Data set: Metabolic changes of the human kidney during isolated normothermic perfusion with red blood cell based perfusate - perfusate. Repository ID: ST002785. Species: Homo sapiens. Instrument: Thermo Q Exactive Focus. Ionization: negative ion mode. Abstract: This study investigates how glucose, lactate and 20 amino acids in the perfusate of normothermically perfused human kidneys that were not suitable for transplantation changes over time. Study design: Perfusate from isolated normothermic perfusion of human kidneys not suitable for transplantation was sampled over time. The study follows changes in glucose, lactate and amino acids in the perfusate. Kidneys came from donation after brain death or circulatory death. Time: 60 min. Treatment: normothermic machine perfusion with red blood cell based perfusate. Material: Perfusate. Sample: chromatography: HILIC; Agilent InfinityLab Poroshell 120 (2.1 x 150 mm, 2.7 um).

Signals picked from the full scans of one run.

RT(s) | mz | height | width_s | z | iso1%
1176 | 125.900 | 3.8e4 | 4 | - | -
1178 | 119.070 | 4.0e4 | 3 | - | -
1178 | 96.977 | 1.3e5 | 142 | - | -
1179 | 125.900 | 3.4e4 | 2 | - | -
1179 | 348.934 | 4.3e4 | 90 | - | -
1180 | 125.900 | 4.2e4 | 5 | - | -
1182 | 119.070 | 4.2e4 | 2 | - | -
1182 | 96.977 | 1.4e5 | 3 | - | -
1184 | 132.030 | 3.6e4 | 47 | - | -
1186 | 76.970 | 1.3e5 | 12 | - | -
1187 | 123.902 | 1.1e5 | 300 | - | -
1188 | 186.077 | 9.4e4 | 120 | - | -
1188 | 188.059 | 4.2e4 | 107 | - | -
1188 | 125.900 | 4.0e4 | 12 | - | -
1188 | 153.992 | 3.9e4 | 234 | - | -
1190 | 119.000 | 4.2e4 | 16 | - | -
1194 | 96.977 | 1.5e5 | 16 | - | -
1194 | 76.970 | 1.2e5 | 8 | - | -
1194 | 140.986 | 6.0e4 | 28 | - | -
1197 | 288.082 | 1.2e5 | 115 | - | -
1197 | 248.989 | 4.2e4 | 65 | - | -
1197 | 125.900 | 3.7e4 | 13 | - | -
1198 | 119.070 | 4.2e4 | 16 | - | -
1199 | 368.081 | 1.3e5 | 174 | - | -
1199 | 76.970 | 1.2e5 | 3 | - | -
1199 | 229.119 | 7.2e4 | 95 | - | -
1199 | 556.155 | 6.6e4 | 159 | - | -
1200 | 249.986 | 3.8e4 | 69 | - | -
1201 | 220.971 | 7.4e4 | 97 | - | -
1202 | 119.000 | 3.9e4 | 11 | - | -
1205 | 119.001 | 3.7e4 | 4 | - | -
1206 | 292.114 | 3.9e4 | 75 | - | -
1208 | 96.977 | 1.4e5 | 11 | - | -
1208 | 119.070 | 3.9e4 | 10 | - | -
1209 | 125.900 | 4.8e4 | 12 | - | -
1210 | 96.985 | 4.2e4 | 230 | - | -
1210 | 118.999 | 3.7e4 | 6 | - | -
1212 | 555.153 | 2.3e5 | 159 | - | -
1212 | 154.947 | 1.2e5 | 170 | - | -
1212 | 364.055 | 8.7e4 | 207 | - | -
1213 | 237.949 | 1.3e5 | 103 | - | -
1213 | 119.000 | 3.9e4 | 4 | - | -
1214 | 96.977 | 1.5e5 | 5 | - | -
1215 | 96.977 | 1.4e5 | 2 | - | -
1216 | 119.070 | 3.5e4 | 4 | - | -
1217 | 96.977 | 1.4e5 | 2 | - | -
1217 | 76.970 | 1.3e5 | 21 | - | -
1218 | 125.900 | 3.6e4 | 9 | - | -
1218 | 151.026 | 1.2e5 | 209 | - | -
1219 | 96.977 | 1.5e5 | 3 | - | -
1220 | 157.976 | 5.2e4 | 219 | - | -
1221 | 125.900 | 3.5e4 | 3 | - | -
1221 | 96.977 | 1.4e5 | 2 | - | -
1222 | 76.970 | 1.4e5 | 2 | - | -
1223 | 304.078 | 5.6e4 | 102 | - | -
1223 | 125.900 | 3.7e4 | 4 | - | -
1223 | 236.953 | 1.0e5 | 104 | - | -
1223 | 140.986 | 5.3e4 | 135 | - | -
1225 | 96.977 | 1.4e5 | 3 | - | -
1225 | 210.931 | 1.1e5 | 142 | - | -
1226 | 76.970 | 1.4e5 | 4 | - | -
1226 | 125.900 | 3.4e4 | 5 | - | -
1226 | 119.000 | 3.5e4 | 7 | - | -
1227 | 208.934 | 2.7e5 | 140 | - | -
1229 | 96.977 | 1.5e5 | 4 | - | -
1230 | 173.957 | 1.1e5 | 179 | - | -
1230 | 214.021 | 3.8e4 | 84 | - | -
1230 | 119.069 | 3.5e4 | 14 | - | -
1232 | 96.977 | 1.5e5 | 4 | - | -
1233 | 76.970 | 1.4e5 | 7 | - | -
1233 | 125.900 | 3.9e4 | 5 | - | -
1234 | 557.149 | 4.0e4 | 125 | - | -
1235 | 96.977 | 1.5e5 | 4 | - | -
1235 | 313.930 | 5.6e4 | 96 | - | -
1237 | 232.924 | 3.6e4 | 122 | - | -
1239 | 96.977 | 1.5e5 | 2 | - | -
1241 | 76.970 | 1.4e5 | 8 | - | -
1241 | 96.977 | 1.5e5 | 2 | - | -
1244 | 95.980 | 2.5e5 | 278 | - | -
1245 | 96.977 | 1.5e5 | 3 | - | -
1247 | 96.977 | 1.5e5 | 9 | - | -
1248 | 125.900 | 3.6e4 | 14 | - | -
1251 | 125.900 | 3.4e4 | 6 | - | -
1254 | 577.135 | 3.4e4 | 111 | - | -
1258 | 96.977 | 1.5e5 | 5 | - | -
1261 | 96.977 | 1.5e5 | 2 | - | -
1264 | 96.977 | 1.5e5 | 2 | - | -
1264 | 143.915 | 9.3e4 | 229 | - | -
1266 | 96.977 | 1.4e5 | 3 | - | -
1267 | 125.900 | 3.5e4 | 8 | - | -
1269 | 96.977 | 1.4e5 | 3 | - | -
1269 | 237.871 | 3.7e4 | 167 | - | -
1273 | 96.977 | 1.4e5 | 6 | - | -
1275 | 125.900 | 3.6e4 | 5 | - | -
1277 | 370.060 | 1.5e5 | 214 | - | -
1277 | 96.977 | 1.4e5 | 2 | - | -
1277 | 162.893 | 4.3e4 | 227 | - | -
1278 | 234.872 | 3.4e4 | 142 | - | -
1278 | 240.870 | 5.6e4 | 162 | - | -
1279 | 238.870 | 3.9e4 | 161 | - | -
1280 | 96.977 | 1.3e5 | 2 | - | -
1281 | 76.970 | 1.5e5 | 140 | - | -
1287 | 96.977 | 1.5e5 | 7 | - | -
1292 | 308.060 | 1.1e5 | 199 | - | -
1293 | 96.977 | 1.5e5 | 6 | - | -
1294 | 125.900 | 3.5e4 | 9 | - | -
1295 | 336.898 | 5.9e4 | 155 | - | -
1295 | 151.040 | 5.4e4 | 7 | - | -
1295 | 109.029 | 5.2e4 | 2 | - | -
1295 | 144.975 | 6.7e4 | 236 | - | -
1298 | 324.051 | 6.8e4 | 153 | - | -
1301 | 322.055 | 1.7e5 | 158 | - | -
1301 | 468.029 | 5.4e4 | 142 | - | -
1304 | 257.939 | 4.3e4 | 133 | - | -
1305 | 96.977 | 1.5e5 | 15 | - | -
1314 | 118.004 | 4.0e4 | 177 | - | -
1316 | 96.977 | 1.4e5 | 5 | - | -
1317 | 205.159 | 1.7e5 | 171 | - | -
1323 | 96.977 | 1.2e5 | 2 | - | -
1323 | 172.088 | 9.0e4 | 173 | - | -
1326 | 174.956 | 3.5e4 | 14 | - | -
1328 | 96.977 | 1.2e5 | 5 | - | -
1329 | 98.967 | 7.2e4 | 174 | - | -
1330 | 114.934 | 1.0e5 | 178 | - | -
1330 | 96.977 | 1.2e5 | 3 | - | -
1334 | 123.988 | 7.0e4 | 218 | - | -
1335 | 96.977 | 1.2e5 | 4 | - | -
1340 | 171.831 | 4.2e4 | 103 | - | -
1341 | 96.977 | 1.2e5 | 12 | - | -
1344 | 209.129 | 3.6e4 | 83 | - | -
1344 | 339.199 | 5.3e4 | 135 | 1 | 22
1344 | 316.889 | 5.0e4 | 135 | - | -
1345 | 96.986 | 7.2e4 | 160 | - | -
1345 | 137.072 | 4.6e4 | 117 | - | -
1345 | 215.138 | 3.6e4 | 154 | - | -
1345 | 194.093 | 4.3e4 | 118 | - | -
1346 | 158.956 | 7.2e4 | 131 | - | -
1347 | 198.954 | 6.2e4 | 142 | - | -
1348 | 125.900 | 3.4e4 | 12 | - | -
1348 | 167.836 | 6.6e4 | 104 | - | -
1349 | 87.045 | 7.5e4 | 169 | - | -
1349 | 404.014 | 6.0e4 | 131 | - | -
1350 | 96.977 | 1.2e5 | 4 | - | -
1353 | 159.075 | 6.4e4 | 134 | - | -
1354 | 194.856 | 4.0e4 | 103 | - | -
1354 | 228.205 | 3.7e4 | 76 | - | -
1355 | 258.920 | 3.7e4 | 113 | - | -
1356 | 111.020 | 9.5e4 | 191 | - | -
1358 | 146.024 | 5.6e4 | 162 | - | -
1358 | 180.078 | 4.2e4 | 103 | - | -
1360 | 134.865 | 9.8e4 | 114 | - | -
1361 | 311.168 | 7.0e4 | 153 | 1 | 22
1362 | 276.931 | 1.1e5 | 118 | - | -
1363 | 119.061 | 6.5e4 | 116 | - | -
1365 | 118.927 | 6.7e4 | 145 | - | -
1366 | 96.977 | 1.1e5 | 4 | - | -
1366 | 140.986 | 4.6e4 | 23 | - | -
1367 | 126.905 | 3.6e4 | 141 | - | -
1367 | 282.251 | 3.5e4 | 100 | - | -
1368 | 227.201 | 2.0e5 | 149 | - | -
1368 | 101.061 | 9.0e4 | 183 | - | -
1368 | 161.108 | 9.5e4 | 141 | - | -
1368 | 135.092 | 9.3e4 | 105 | - | -
1368 | 131.061 | 3.9e4 | 136 | - | -
1370 | 349.073 | 1.9e5 | 130 | - | -
1370 | 199.170 | 7.1e4 | 280 | - | -
1370 | 116.010 | 4.5e4 | 129 | - | -
1371 | 83.033 | 1.1e5 | 166 | - | -
1371 | 85.999 | 8.5e4 | 126 | - | -
1371 | 214.047 | 4.3e4 | 170 | - | -
1371 | 217.853 | 5.9e4 | 72 | - | -
1372 | 160.935 | 3.8e4 | 62 | - | -
1372 | 148.096 | 8.6e4 | 128 | - | -
1372 | 189.139 | 8.5e4 | 130 | - | -
1373 | 176.983 | 8.7e4 | 249 | - | -
1373 | 319.152 | 4.0e4 | 76 | - | -
1374 | 216.853 | 2.6e5 | 76 | - | -
1374 | 284.267 | 2.5e5 | 121 | - | -
1374 | 248.973 | 2.4e5 | 178 | - | -
1374 | 145.077 | 1.0e5 | 138 | - | -
1374 | 325.183 | 7.3e4 | 142 | - | -
1374 | 192.077 | 3.7e4 | 132 | - | -
1374 | 150.075 | 3.4e4 | 126 | - | -
1377 | 123.056 | 2.1e5 | 137 | - | -
1377 | 132.868 | 1.6e5 | 125 | - | -
1377 | 81.046 | 1.2e5 | 112 | - | -
1377 | 135.894 | 1.1e5 | 99 | - | -
1377 | 219.175 | 8.1e4 | 172 | - | -
1377 | 129.092 | 6.0e4 | 275 | - | -
1377 | 151.051 | 1.5e5 | 138 | - | -
1377 | 183.096 | 7.1e4 | 102 | - | -
1377 | 206.942 | 2.7e5 | 136 | - | -
1377 | 136.891 | 2.6e5 | 101 | - | -
1377 | 214.135 | 2.6e5 | 178 | - | -
1377 | 241.217 | 1.1e5 | 132 | - | -
1377 | 161.913 | 1.1e5 | 111 | - | -
1377 | 243.899 | 8.4e4 | 89 | - | -
1377 | 169.834 | 8.2e4 | 104 | - | -
1377 | 132.900 | 5.4e4 | 96 | - | -
1377 | 245.894 | 3.5e4 | 71 | - | -
